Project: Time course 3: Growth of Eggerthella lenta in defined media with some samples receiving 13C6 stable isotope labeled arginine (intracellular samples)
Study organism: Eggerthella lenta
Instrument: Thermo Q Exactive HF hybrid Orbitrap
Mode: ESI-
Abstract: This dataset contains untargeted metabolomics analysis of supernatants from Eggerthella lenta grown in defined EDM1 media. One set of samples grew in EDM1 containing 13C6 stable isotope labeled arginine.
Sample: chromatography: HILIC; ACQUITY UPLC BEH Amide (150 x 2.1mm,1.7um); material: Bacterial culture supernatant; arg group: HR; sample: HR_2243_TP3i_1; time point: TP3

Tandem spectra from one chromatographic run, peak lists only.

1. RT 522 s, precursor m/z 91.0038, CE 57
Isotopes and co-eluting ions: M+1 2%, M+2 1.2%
69.5294;999
57.1992;885
62.5222;846
60.4191;774

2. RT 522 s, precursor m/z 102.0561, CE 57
102.0561;999
99.9259;593
74.0252;75

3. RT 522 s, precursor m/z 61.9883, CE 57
61.9883;999

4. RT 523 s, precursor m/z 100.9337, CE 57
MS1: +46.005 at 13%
100.9332;999
58.0150;508
78.9716;448

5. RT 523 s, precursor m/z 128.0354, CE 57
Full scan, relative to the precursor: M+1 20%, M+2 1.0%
128.0354;999
82.0298;33
60.2044;21
59.4180;20
78.7759;20
79.5199;20

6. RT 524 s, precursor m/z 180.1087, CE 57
136.0994;999

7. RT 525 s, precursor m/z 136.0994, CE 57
136.0994;999
87.0749;21
118.0886;13
89.0904;7
119.0727;6

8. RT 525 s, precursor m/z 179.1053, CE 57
136.0994;999
135.0962;74

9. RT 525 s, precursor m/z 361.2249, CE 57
136.0994;999
180.1086;623

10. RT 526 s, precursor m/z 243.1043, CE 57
61.9883;999
222.3948;26
154.6836;21

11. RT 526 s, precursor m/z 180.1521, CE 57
136.0994;999

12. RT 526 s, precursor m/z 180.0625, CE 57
136.0994;999

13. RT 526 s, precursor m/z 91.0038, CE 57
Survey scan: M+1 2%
57.2475;999
61.6833;962

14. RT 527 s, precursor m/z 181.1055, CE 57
137.0964;999
136.0994;848
138.1036;363
137.1053;159
181.1051;31

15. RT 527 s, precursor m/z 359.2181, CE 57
136.0994;999
179.1052;665
135.0961;304
178.1020;149
180.1088;145
179.1328;24
61.0873;22
134.0927;22
183.9338;21

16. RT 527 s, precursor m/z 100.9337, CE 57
100.9328;999
94.9272;648

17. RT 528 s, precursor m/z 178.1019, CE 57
136.0994;999
135.0962;338
134.0928;22

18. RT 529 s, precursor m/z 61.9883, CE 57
61.9883;999

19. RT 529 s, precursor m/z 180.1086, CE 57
136.0994;999

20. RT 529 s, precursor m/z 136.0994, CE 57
136.0994;999
136.1305;23
136.0742;17
135.8629;14

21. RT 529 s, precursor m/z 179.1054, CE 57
136.0994;999
135.0961;74

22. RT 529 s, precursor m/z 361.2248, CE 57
136.0994;999
180.1086;709

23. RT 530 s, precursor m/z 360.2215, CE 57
136.0994;999
179.1052;372
180.1086;372
135.0961;101

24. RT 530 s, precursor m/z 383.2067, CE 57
136.0995;999
180.1087;548
383.2064;33
339.1996;25

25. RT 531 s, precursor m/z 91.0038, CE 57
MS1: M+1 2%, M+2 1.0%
60.2636;999
51.1710;932
73.0053;906

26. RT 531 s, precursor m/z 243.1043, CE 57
61.9883;999
125.1263;21

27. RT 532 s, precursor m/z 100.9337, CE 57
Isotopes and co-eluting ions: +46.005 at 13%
99.9259;999
100.9262;47
99.9049;13
100.9335;10
100.9609;9
100.9464;8

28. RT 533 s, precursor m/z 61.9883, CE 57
61.9883;999

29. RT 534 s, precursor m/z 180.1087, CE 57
136.0994;999
180.1085;24

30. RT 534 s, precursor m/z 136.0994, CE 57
136.0994;999
93.0455;16
118.0884;14

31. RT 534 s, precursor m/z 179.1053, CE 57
136.0994;999
135.0961;68

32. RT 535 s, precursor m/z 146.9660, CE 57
61.9883;999
123.9461;72
103.0594;54
102.9488;45
129.0383;25
87.9252;23

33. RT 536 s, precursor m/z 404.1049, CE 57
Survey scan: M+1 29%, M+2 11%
61.9883;999
218.0615;37
380.4337;28
302.3666;28
78.9594;20

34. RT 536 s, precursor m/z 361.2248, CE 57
136.0992;999
180.1085;644
104.9127;88
56.9727;68

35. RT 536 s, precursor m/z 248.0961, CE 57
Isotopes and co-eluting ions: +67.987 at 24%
136.0994;999
180.1085;419
99.9258;79
61.9882;37
115.9204;37
248.0952;32
204.0866;31

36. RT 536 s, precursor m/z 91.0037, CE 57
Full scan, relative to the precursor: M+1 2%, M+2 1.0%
83.3561;999
66.2940;958
69.4535;932

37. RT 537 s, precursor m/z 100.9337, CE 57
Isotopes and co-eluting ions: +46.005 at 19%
100.9333;999
89.0093;618
54.9967;536
56.8933;519

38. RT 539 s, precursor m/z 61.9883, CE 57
61.9883;999

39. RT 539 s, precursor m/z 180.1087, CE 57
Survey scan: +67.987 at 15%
136.0994;999

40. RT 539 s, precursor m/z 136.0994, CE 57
136.0994;999
99.9258;91
104.9079;36

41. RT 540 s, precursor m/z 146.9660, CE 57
61.9883;999
123.9465;32
102.9485;26

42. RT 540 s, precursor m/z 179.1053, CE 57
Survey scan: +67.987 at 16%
136.0994;999
135.0959;69

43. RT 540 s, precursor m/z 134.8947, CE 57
134.8948;999
99.9258;218
75.0086;94

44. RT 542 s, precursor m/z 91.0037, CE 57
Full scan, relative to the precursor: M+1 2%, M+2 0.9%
73.9336;999
78.3400;986
64.5741;860
57.1244;830

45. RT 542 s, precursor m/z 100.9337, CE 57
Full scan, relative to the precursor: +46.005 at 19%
99.9258;999
100.9262;49
99.9051;13
100.9333;9

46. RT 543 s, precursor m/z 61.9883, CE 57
61.9883;999

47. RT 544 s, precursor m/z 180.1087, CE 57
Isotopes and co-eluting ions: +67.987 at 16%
136.0994;999

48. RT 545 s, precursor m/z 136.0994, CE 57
136.0994;999
99.9258;241
53.0293;70
131.8510;66

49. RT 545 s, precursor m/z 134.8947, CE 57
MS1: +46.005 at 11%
134.8948;999
99.9258;223
75.0089;93
84.0036;27

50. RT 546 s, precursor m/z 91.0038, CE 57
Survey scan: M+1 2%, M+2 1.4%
86.2433;999
56.2520;976
81.3496;898
55.2092;877

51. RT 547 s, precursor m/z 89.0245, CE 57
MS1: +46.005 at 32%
89.0242;999
75.7939;142
60.0594;121
59.3791;113
86.2307;108

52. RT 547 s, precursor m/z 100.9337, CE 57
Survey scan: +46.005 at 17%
99.9259;999
100.9259;60
99.9464;17
100.9332;12
100.9460;11
100.9610;6
99.9028;5

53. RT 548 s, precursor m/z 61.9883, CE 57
61.9883;999

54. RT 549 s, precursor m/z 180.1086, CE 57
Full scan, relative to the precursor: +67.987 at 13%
136.0994;999
78.9593;26

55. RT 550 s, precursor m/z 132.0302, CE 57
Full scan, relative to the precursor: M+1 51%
88.0405;999
115.9208;831
132.0300;421
86.0611;390

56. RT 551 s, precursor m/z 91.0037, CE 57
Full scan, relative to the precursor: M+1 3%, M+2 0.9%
83.2851;999
64.6282;952

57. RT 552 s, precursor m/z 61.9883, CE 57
61.9883;999

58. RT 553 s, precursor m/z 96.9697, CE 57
78.9591;999
96.9696;119

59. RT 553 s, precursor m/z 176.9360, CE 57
78.9591;999
158.9254;142
176.9359;120

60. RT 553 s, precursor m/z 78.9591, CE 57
78.9591;999
62.9640;8

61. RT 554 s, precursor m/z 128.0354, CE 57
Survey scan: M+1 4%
128.0353;999
54.7691;31

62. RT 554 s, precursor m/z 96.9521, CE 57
78.9591;999

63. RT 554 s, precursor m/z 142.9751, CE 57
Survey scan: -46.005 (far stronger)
63.7278;999
67.6457;975
139.8075;898

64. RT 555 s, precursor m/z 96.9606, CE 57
78.9591;999

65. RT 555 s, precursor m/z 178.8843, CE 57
78.9591;999
80.9634;51
136.0995;23

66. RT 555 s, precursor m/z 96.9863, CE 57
78.9591;999

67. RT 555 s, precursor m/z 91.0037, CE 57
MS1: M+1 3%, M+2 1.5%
83.4104;999
61.4116;940
55.6157;879
53.6013;785

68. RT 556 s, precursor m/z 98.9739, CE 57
80.9633;999
78.9591;382
98.9739;180

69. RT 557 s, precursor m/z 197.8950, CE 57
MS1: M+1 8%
197.8951;999
78.9591;594
117.9287;59
100.9259;25

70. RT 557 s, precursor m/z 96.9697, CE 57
78.9591;999
96.9697;115

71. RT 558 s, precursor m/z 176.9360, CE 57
78.9591;999
158.9255;172
176.9359;160

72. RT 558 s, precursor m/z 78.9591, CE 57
78.9591;999
62.9641;6

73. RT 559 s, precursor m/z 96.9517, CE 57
78.9591;999

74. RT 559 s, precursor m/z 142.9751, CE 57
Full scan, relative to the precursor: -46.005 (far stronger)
83.7967;999
54.8684;988
103.0634;954
72.0476;884
112.4566;883

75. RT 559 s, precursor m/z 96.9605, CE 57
78.9591;999

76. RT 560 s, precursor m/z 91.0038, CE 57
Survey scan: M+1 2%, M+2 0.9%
57.8148;999
50.3594;766
64.9006;714
63.7742;710

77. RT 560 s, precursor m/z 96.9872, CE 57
78.9591;999

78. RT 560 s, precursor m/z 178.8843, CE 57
78.9591;999
80.9634;31
136.0996;21

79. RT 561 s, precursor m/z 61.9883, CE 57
61.9883;999

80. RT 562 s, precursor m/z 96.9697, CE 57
78.9591;999
96.9696;110

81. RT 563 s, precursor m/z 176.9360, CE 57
78.9591;999
158.9255;132
176.9360;127

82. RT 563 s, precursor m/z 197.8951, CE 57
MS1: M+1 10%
197.8952;999
78.9591;706
117.9291;58
100.9260;25

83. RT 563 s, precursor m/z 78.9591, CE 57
78.9591;999
62.9641;8

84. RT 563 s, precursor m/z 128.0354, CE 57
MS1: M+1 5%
128.0354;999
82.0297;32

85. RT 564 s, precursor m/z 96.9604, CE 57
78.9591;999
96.9602;24

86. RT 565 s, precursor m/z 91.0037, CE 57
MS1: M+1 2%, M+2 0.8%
66.4513;999
78.3028;994
70.6848;943

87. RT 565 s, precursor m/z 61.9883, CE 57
61.9883;999

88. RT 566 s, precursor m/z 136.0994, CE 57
136.0994;999
93.0457;14
118.0894;14

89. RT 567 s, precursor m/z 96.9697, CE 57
78.9591;999
96.9696;139

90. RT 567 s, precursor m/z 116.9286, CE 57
116.9286;999
99.9259;803
73.0296;359
99.0090;33
100.9260;31

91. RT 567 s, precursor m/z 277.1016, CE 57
96.9697;999
78.9591;912
